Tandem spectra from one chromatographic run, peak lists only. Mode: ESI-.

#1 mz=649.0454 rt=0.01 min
strong (>30%): 649.0454
medium (5-30%): 219.0172 435.0230
weak (<5%): 115.9082 213.0159 304.7103 367.0169 387.0257 423.8793 434.0280 580.0460 629.0405

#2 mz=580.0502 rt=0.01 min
strong (>30%): 580.0499
medium (5-30%): 367.0352
weak (<5%): 60.9089 60.9123 301.7099 491.0446 559.0374 560.0474

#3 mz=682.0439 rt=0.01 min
strong (>30%): 213.0146 453.0332 682.0411
medium (5-30%): 143.0109 650.0552
weak (<5%): 83.9849 92.9949 229.0085 231.8111 257.7583 591.0637

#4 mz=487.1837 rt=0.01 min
strong (>30%): 73.0397 259.1068 487.1840
medium (5-30%): 85.0398 173.0578
weak (<5%): 158.1052 301.1170 318.8070 356.9010

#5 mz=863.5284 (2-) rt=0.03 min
strong (>30%): 216.0223
medium (5-30%): 60.7231 67.3487 73.8469 95.6739 172.4922 213.0141 284.1585 391.6616

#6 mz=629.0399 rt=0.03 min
strong (>30%): 629.0388
medium (5-30%): 215.0586 215.0943
weak (<5%): 60.9095 60.9132 162.9906 214.8956 215.0331 215.1248 301.7061 503.9404 505.1801 521.0272 609.0342

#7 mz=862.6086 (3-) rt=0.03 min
strong (>30%): 215.8267
medium (5-30%): 435.0200

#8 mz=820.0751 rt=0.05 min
strong (>30%): 219.0404 820.0753
medium (5-30%): 61.9420 88.8626 274.2957 332.3818

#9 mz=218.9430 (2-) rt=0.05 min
strong (>30%): 127.8693 128.8697 129.8666 158.8935 159.8929 160.8418 161.8566 174.9896 201.8345
medium (5-30%): 61.9871 184.8769 198.9823 201.8793 202.8870

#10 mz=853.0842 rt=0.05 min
strong (>30%): 218.2023 853.0782
medium (5-30%): 138.1829 189.9578 301.7002 376.0810 822.8894

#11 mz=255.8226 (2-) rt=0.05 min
strong (>30%): 219.8454

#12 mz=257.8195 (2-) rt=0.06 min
strong (>30%): 219.8454 221.8424
weak (<5%): 257.8199

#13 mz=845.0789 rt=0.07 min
strong (>30%): 60.9168 301.7143 710.6337 845.0754
medium (5-30%): 60.9136 249.1912 285.9299

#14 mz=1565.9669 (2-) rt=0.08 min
strong (>30%): 219.3485
medium (5-30%): 127.3889 130.4363 158.0530 185.4951 233.3022 257.1500 495.4975 649.5010 937.9352 1205.9984

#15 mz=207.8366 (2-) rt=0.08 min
strong (>30%): 125.8724 127.8695 162.8385 163.8464
medium (5-30%): 157.8625 159.8595 215.9980
weak (<5%): 99.9248 161.8851 163.9858 176.8576 207.8354

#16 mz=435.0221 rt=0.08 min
strong (>30%): 435.0231
weak (<5%): 60.9087 327.0060 347.0118 367.0183 395.0063 415.0174

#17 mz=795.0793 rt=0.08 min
strong (>30%): 60.9034 60.9066 128.8390 701.3970 774.6489 795.0698
medium (5-30%): 72.8885 196.8207 213.0171 633.6422

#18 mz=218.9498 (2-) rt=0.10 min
strong (>30%): 61.9872 129.8665 160.8415 174.9897 201.8342 202.8867
medium (5-30%): 127.8697 128.8697 170.9875 175.0370 184.8761 198.9816 198.9997 201.8798

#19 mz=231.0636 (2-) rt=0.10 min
strong (>30%): 159.0421 184.9501 231.0638
medium (5-30%): 99.9249 116.9277 127.8696 140.9598 147.0605 156.9548 167.0670 175.9408 181.8970 187.0733 210.9989

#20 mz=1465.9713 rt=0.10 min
strong (>30%): 218.1143
medium (5-30%): 125.8618 237.7310 301.6987 355.2834 406.7590 514.3104 1167.8179 1305.9877

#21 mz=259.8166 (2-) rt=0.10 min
strong (>30%): 221.8424 223.8393
weak (<5%): 59.0241 259.8177

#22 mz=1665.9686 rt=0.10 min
strong (>30%): 712.5115
medium (5-30%): 145.1855 230.6038 544.1854 740.8137 776.4471 823.9633 1016.8054

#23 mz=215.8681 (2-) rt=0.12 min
strong (>30%): 125.8724
medium (5-30%): 126.8804 157.8625
weak (<5%): 170.8707 219.3671

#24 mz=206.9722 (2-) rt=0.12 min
strong (>30%): 118.9922 125.8725 127.8695 162.9823
medium (5-30%): 75.0022 157.8625 159.8595 162.8385 163.8464 174.8604 206.9717
weak (<5%): 99.9249 126.8723 164.8950

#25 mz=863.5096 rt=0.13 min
strong (>30%): 93.9147 107.8707 110.8965 213.0146 249.8013 421.2167 632.4332

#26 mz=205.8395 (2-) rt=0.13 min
strong (>30%): 125.8725
medium (5-30%): 157.8625 160.8416 161.8494
weak (<5%): 205.8418 215.2878 215.3144

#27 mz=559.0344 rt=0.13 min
strong (>30%): 559.0358
weak (<5%): 55.9029 202.8130 215.2754 338.3871 504.4734 539.0269

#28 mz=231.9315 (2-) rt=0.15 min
strong (>30%): 99.9249 115.9198 127.8694 175.9416 181.8968 187.9419
medium (5-30%): 100.9326 116.9277 142.9432 143.9510 159.8597 186.9348 204.8835 219.0300

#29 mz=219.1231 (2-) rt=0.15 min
strong (>30%): 129.8666 160.8416 174.9895 184.8764 201.8345 201.8805 202.8863 217.0751
medium (5-30%): 61.9872 159.8933 161.8566 166.8661 198.9822 237.8560

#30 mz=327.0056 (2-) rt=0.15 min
strong (>30%): 327.0054
medium (5-30%): 216.4543 286.9916 307.0000
weak (<5%): 52.1457 54.2113 60.6820 88.6850 137.0279 199.8507 200.8510 236.4174 251.9453 277.0084

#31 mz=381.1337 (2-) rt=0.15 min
strong (>30%): 381.1341
medium (5-30%): 96.9589 154.0530 208.0750 240.0656
weak (<5%): 60.5443 162.8392 214.5482 219.4828 219.5072 236.9972 285.6212 326.2075 340.9857

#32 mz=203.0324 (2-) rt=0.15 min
strong (>30%): 159.0421 203.0322
medium (5-30%): 123.8772 221.8419
weak (<5%): 143.8643 158.8464 159.8535 160.0454 160.8922 166.8327 219.4862

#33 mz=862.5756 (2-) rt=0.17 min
strong (>30%): 213.0147 219.0485
medium (5-30%): 60.5562 62.3728 67.1373 195.7731 367.0224

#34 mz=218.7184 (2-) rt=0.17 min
strong (>30%): 127.8695 174.9897
medium (5-30%): 60.9144 61.9872 128.8696 154.9920 158.8926 159.8596 170.9872 172.8674 172.8830 175.0372 198.9817 199.0000

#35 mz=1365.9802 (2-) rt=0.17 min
strong (>30%): 217.6486
medium (5-30%): 95.4314 97.5749 277.7552 301.2076 316.9279 455.7014 723.1895 843.9541

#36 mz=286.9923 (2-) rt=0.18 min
strong (>30%): 286.9925
medium (5-30%): 217.5540 236.9956 266.9836
weak (<5%): 59.0239 60.6122 73.0396 88.8330 217.5288 226.0189 226.9934 246.9991 301.6980 305.0044

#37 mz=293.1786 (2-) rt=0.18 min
strong (>30%): 96.9591 293.1798
medium (5-30%): 217.5502
weak (<5%): 51.0239 60.6126 65.7025 74.0726 103.9191 150.6836 164.8352 217.5242 244.9834 252.9862 301.7007

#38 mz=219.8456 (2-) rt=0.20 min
strong (>30%): 219.8454
weak (<5%): 129.8667 160.8415 184.8761 201.8346 201.8807 202.8869

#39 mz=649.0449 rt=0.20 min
strong (>30%): 649.0455
medium (5-30%): 215.2178 435.0230
weak (<5%): 213.0142 215.2434 240.8029 327.0054 347.0131 367.0193 374.1995 387.0271 405.0190 580.0496 629.0355

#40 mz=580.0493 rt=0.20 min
strong (>30%): 580.0501
medium (5-30%): 367.0363
weak (<5%): 60.9088 60.9120 365.7644 369.8405 463.8882 491.0455 559.0311 560.0473 561.0060

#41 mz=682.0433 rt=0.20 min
strong (>30%): 213.0145 453.0341 682.0440
medium (5-30%): 92.9946 143.0112 239.0090 650.0524
weak (<5%): 64.0506 138.9176

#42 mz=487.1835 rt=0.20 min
strong (>30%): 73.0397 259.1066 487.1833
medium (5-30%): 85.0397 173.0578
weak (<5%): 61.0037 301.1146

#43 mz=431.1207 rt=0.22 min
strong (>30%): 173.0578 199.0376 231.0750
medium (5-30%): 171.0554 216.0108 231.0102 390.9968 411.0040 431.1177
weak (<5%): 60.9111 143.0492 160.8413 211.0696 215.9806

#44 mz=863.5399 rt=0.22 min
strong (>30%): 213.0148 218.9592 218.9854 435.0214 856.4720
medium (5-30%): 165.0843 248.7450 671.2084

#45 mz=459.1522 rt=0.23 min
strong (>30%): 245.0909
medium (5-30%): 215.8094 459.1515

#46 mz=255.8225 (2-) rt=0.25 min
strong (>30%): 219.8453
weak (<5%): 217.8501

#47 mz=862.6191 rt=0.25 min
strong (>30%): 60.9083 60.9115 213.0148 436.5241 702.1144

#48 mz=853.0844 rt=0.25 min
strong (>30%): 60.9094 702.0372 853.0852
medium (5-30%): 60.9128 117.1496 147.8683 180.0747 223.9859 245.9392 402.3725

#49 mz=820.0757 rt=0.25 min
strong (>30%): 820.0728
medium (5-30%): 60.9074 62.9982 82.9102 106.0565 319.0535 337.0207 701.9771

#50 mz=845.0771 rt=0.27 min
strong (>30%): 60.9156 355.9267 632.1157 711.0849 711.2064 845.0707
medium (5-30%): 83.9145 104.0722 118.0037 424.7880

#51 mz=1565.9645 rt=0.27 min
strong (>30%): 146.2676 219.3347 219.3553 1035.4574
medium (5-30%): 236.4638 307.8697 403.0668 456.6638 1236.9733

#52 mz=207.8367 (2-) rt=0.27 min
strong (>30%): 125.8724 127.8694 162.8385 163.8464
medium (5-30%): 157.8624 159.8595 207.8377
weak (<5%): 163.9858 215.9973

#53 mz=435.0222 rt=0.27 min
strong (>30%): 435.0230
weak (<5%): 218.0731 218.0993 233.0067 307.0007 327.0063 347.0124 367.0177 395.0092 415.0172

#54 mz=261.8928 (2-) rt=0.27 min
strong (>30%): 219.8454 223.8392 246.8695 261.8927
medium (5-30%): 160.8411 202.8872 210.8922 218.0641 220.8537 224.9078 225.8359 228.9025 242.9183 279.8574

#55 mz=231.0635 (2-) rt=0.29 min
strong (>30%): 159.0422 167.0670 184.9501 231.0638
medium (5-30%): 99.9247 127.8696 140.9599 156.9545 175.9410 181.8980 187.0744 187.9412 210.9991 219.0497

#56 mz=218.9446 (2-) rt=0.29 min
strong (>30%): 127.8694 129.8667 160.8418 174.9894 184.8761 201.8349 202.8867
medium (5-30%): 61.9873 128.8701 175.0368 178.9926 198.9813 199.0005 201.8791

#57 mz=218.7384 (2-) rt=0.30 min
strong (>30%): 127.8693 128.8702 174.9896 198.9814
medium (5-30%): 60.9081 61.9874 132.9905 158.8928 159.8598 170.9870 175.0379 178.9928 199.0002 201.8345

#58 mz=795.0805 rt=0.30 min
strong (>30%): 219.0944 795.0742
medium (5-30%): 181.9132 225.1702 292.3032 372.1600 385.3956 463.2057

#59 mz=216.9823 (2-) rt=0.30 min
strong (>30%): 127.8695 216.9855
medium (5-30%): 124.8904 125.8724 126.8724 128.8773 145.0263 159.8596 172.9926 181.8966 219.0841
weak (<5%): 61.9872 172.8669 188.8936

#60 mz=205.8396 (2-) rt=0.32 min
strong (>30%): 125.8724
medium (5-30%): 157.8626 160.8416 161.8495 215.3065
weak (<5%): 123.8767 162.9824 205.8401

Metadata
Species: Danio rerio
Acquired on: Thermo Q Exactive HF-X Orbitrap
Method: reversed phase C18, positive/negative switching, lipidomics
Time: 4 weeks
Genotype: tango2 mutant
Material: muscle
Sample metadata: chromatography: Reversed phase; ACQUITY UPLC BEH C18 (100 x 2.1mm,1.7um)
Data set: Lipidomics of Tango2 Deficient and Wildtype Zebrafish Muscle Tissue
